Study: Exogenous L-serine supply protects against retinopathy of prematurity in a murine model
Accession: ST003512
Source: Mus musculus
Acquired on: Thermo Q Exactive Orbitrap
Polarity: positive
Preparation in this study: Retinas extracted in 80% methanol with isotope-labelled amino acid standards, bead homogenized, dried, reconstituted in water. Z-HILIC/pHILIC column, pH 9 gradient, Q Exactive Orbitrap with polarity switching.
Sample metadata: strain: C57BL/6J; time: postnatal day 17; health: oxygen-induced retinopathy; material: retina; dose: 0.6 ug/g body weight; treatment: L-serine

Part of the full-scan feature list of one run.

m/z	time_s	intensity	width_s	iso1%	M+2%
139.123	703	5.4e4	17	-	-
98.060	705	1.7e5	15	-	-
152.070	707	1.6e5	12	-	-
69.893	707	1.5e5	13	-	-
773.074	707	1.1e5	16	-	-
80.517	707	6.2e4	10	-	-
78.360	707	5.4e4	12	-	-
85.070	707	4.9e4	14	-	-
161.539	708	2.1e5	8	-	-
162.687	708	2.1e5	11	-	-
78.358	708	2.1e5	10	-	-
88.458	708	1.8e5	8	-	-
69.893	708	1.2e5	14	-	-
629.043	708	1.2e5	15	-	-
684.082	708	1.2e5	10	-	-
523.047	708	9.9e4	17	-	-
398.032	708	9.9e4	16	-	-
78.389	708	8.3e4	10	-	-
87.717	708	8.2e4	15	-	-
100.601	708	6.9e4	8	-	-
89.088	708	6.6e4	10	-	-
139.018	708	6.0e4	15	-	-
74.875	708	5.6e4	14	-	-
67.462	708	5.4e4	14	-	-
323.216	710	2.4e5	7	-	-
367.149	710	2.4e5	8	-	-
84.684	710	2.3e5	11	-	-
78.359	710	2.1e5	10	-	-
162.082	710	1.5e5	11	-	-
161.545	710	1.2e5	8	-	-
69.868	710	1.1e5	32	-	-
69.011	710	1.1e5	8	-	-
92.658	710	9.6e4	19	-	-
489.784	710	9.1e4	10	-	-
96.448	710	8.8e4	10	-	-
82.129	710	8.7e4	15	-	-
133.928	710	8.4e4	7	-	-
462.158	710	8.3e4	16	-	-
67.615	710	7.0e4	11	-	-
90.966	710	5.2e4	11	-	-
125.996	711	1.2e5	7	-	-
574.806	711	1.1e5	11	-	-
168.076	711	9.9e4	15	-	-
165.021	711	9.4e4	8	-	-
100.112	711	9.0e4	14	-	-
83.061	711	7.2e4	23	-	-
78.327	711	6.6e4	16	-	-
79.042	711	6.2e4	14	-	-
68.697	711	5.3e4	8	-	-
97.992	712	1.1e5	18	-	-
191.066	712	8.6e4	6	-	-
127.032	712	6.9e4	9	-	-
165.087	714	1.6e5	19	-	-
110.071	714	1.2e5	29	-	-
188.055	715	2.3e5	6	-	-
142.049	715	1.3e5	6	-	-
277.115	715	7.9e4	6	-	-
314.074	717	1.3e5	6	-	-
78.327	719	1.4e5	21	-	-
100.645	719	1.1e5	19	-	-
81.116	719	1.1e5	16	-	-
78.358	720	2.2e5	8	-	-
133.996	720	1.8e5	13	-	-
88.459	720	1.8e5	18	-	-
69.867	720	1.0e5	14	-	-
88.399	720	1.0e5	23	-	-
79.924	720	9.3e4	18	-	-
81.519	720	9.2e4	9	-	-
69.893	720	9.0e4	21	-	-
69.894	722	2.1e5	18	-	-
132.182	722	1.8e5	8	-	-
91.686	722	1.5e5	14	-	-
187.153	722	1.3e5	16	-	-
158.153	722	1.1e5	12	-	-
95.159	722	9.3e4	10	-	-
115.593	722	9.0e4	10	-	-
88.459	723	2.1e5	21	-	-
69.893	723	1.9e5	14	-	-
115.539	723	1.2e5	17	-	-
78.389	723	9.9e4	18	-	-
121.942	723	9.5e4	24	-	-
79.533	723	8.2e4	13	-	-
82.953	723	8.1e4	24	-	-
353.835	725	1.9e5	14	-	-
100.646	725	1.8e5	13	-	-
905.829	725	1.5e5	13	-	-
629.050	725	1.5e5	18	-	-
827.747	725	1.3e5	8	-	-
88.460	725	1.1e5	19	-	-
83.370	725	8.8e4	32	-	-
90.071	726	2.2e5	12	-	-
462.154	726	1.6e5	16	-	-
684.079	726	1.5e5	10	-	-
78.357	726	1.2e5	29	-	-
84.519	726	1.2e5	20	-	-
226.455	726	1.1e5	27	-	-
91.205	726	9.8e4	9	-	-
83.791	726	9.7e4	13	-	-
86.378	726	9.3e4	16	-	-
525.284	727	2.5e5	6	-	-
264.142	727	2.0e5	12	-	-
324.058	727	1.9e5	8	-	-
279.574	727	1.5e5	19	-	-
462.160	727	1.4e5	16	-	-
217.014	727	1.4e5	13	-	-
100.648	727	1.4e5	17	-	-
87.267	727	1.3e5	15	-	-
82.540	727	1.1e5	18	-	-
115.483	727	1.1e5	16	-	-
78.360	727	1.1e5	19	-	-
226.457	727	1.1e5	13	-	-
190.118	727	9.9e4	13	-	-
86.821	727	9.6e4	19	-	-
70.289	727	8.3e4	17	-	-
87.943	727	6.9e4	10	-	-
68.076	727	6.9e4	12	-	-
157.260	728	2.0e5	15	-	-
827.728	728	1.6e5	8	-	-
100.647	728	1.6e5	18	-	-
115.538	728	1.5e5	13	-	-
133.998	728	1.5e5	8	-	-
78.327	728	1.4e5	10	-	-
629.040	728	1.4e5	13	-	-
131.661	728	1.3e5	10	-	-
86.158	728	1.2e5	18	-	-
85.939	728	9.2e4	13	-	-
82.129	728	8.0e4	10	-	-
78.376	728	7.7e4	10	-	-
90.966	728	7.6e4	9	-	-
131.660	730	1.8e5	14	-	-
353.840	730	1.2e5	35	-	-
81.519	730	7.4e4	8	-	-
84.682	731	2.0e5	17	-	-
84.031	731	1.3e5	11	-	-
67.159	731	1.2e5	5	-	-
88.459	731	1.2e5	14	-	-
82.746	731	6.8e4	11	-	-
279.577	731	6.4e4	12	-	-
85.042	731	5.9e4	6	-	-
85.720	731	5.9e4	9	-	-
80.517	731	5.6e4	9	-	-
78.359	732	1.3e5	20	-	-
85.029	732	7.8e4	11	-	-
78.359	734	1.5e5	5	-	-
158.153	734	1.1e5	11	-	-
231.096	734	9.2e4	9	-	-
562.154	735	1.0e5	4	-	-
80.050	735	7.2e4	7	-	-
79.042	735	5.6e4	23	-	-
103.956	738	1.8e5	21	-	-
335.072	738	7.2e4	9	-	-
131.970	738	6.0e4	13	-	-
190.143	738	4.8e4	12	-	-
357.212	738	3.9e4	13	-	-
170.039	738	3.0e4	8	-	-
205.081	739	7.5e4	18	-	-
667.081	739	5.8e4	9	-	-
84.684	739	5.6e4	5	-	-
158.081	739	4.7e4	20	-	-
292.006	739	4.1e4	7	-	-
277.095	740	1.7e5	12	-	-
174.087	740	1.2e5	17	-	-
203.102	740	8.9e4	9	-	-
74.061	740	7.9e4	53	-	-
168.076	740	6.2e4	17	-	-
218.126	740	5.0e4	11	-	-
347.936	740	4.7e4	8	-	-
145.013	740	4.3e4	16	-	-
74.072	740	3.3e4	19	-	-
82.053	740	3.1e4	7	-	-
219.004	742	1.3e5	9	-	-
129.039	742	1.0e5	11	-	-
130.063	742	5.8e4	9	-	-
284.294	742	5.6e4	52	-	-
111.027	742	3.8e4	5	-	-
125.076	742	3.3e4	43	-	-
217.070	742	3.2e4	7	-	-
200.102	742	2.6e4	7	-	-
438.841	742	2.3e4	8	-	-
176.961	743	1.6e5	21	-	-
276.118	743	1.3e5	18	-	-
256.927	743	1.2e5	16	-	-
262.102	743	1.1e5	11	-	-
147.010	743	9.8e4	57	-	-
360.059	743	8.3e4	8	-	-
84.683	743	6.4e4	26	-	-
237.015	743	6.2e4	6	-	-
216.062	743	4.5e4	9	-	-
280.963	744	1.1e5	15	-	-
336.893	744	9.4e4	13	-	-
416.859	744	6.0e4	10	-	-
134.044	744	5.6e4	9	-	-
273.036	744	5.5e4	8	-	-
129.093	744	5.1e4	6	-	-
335.063	744	3.8e4	9	-	-
176.037	744	3.7e4	8	-	-
163.071	744	3.6e4	10	-	-
120.065	745	2.4e5	53	-	-
200.997	745	1.8e5	20	-	-
378.070	745	1.4e5	9	-	-
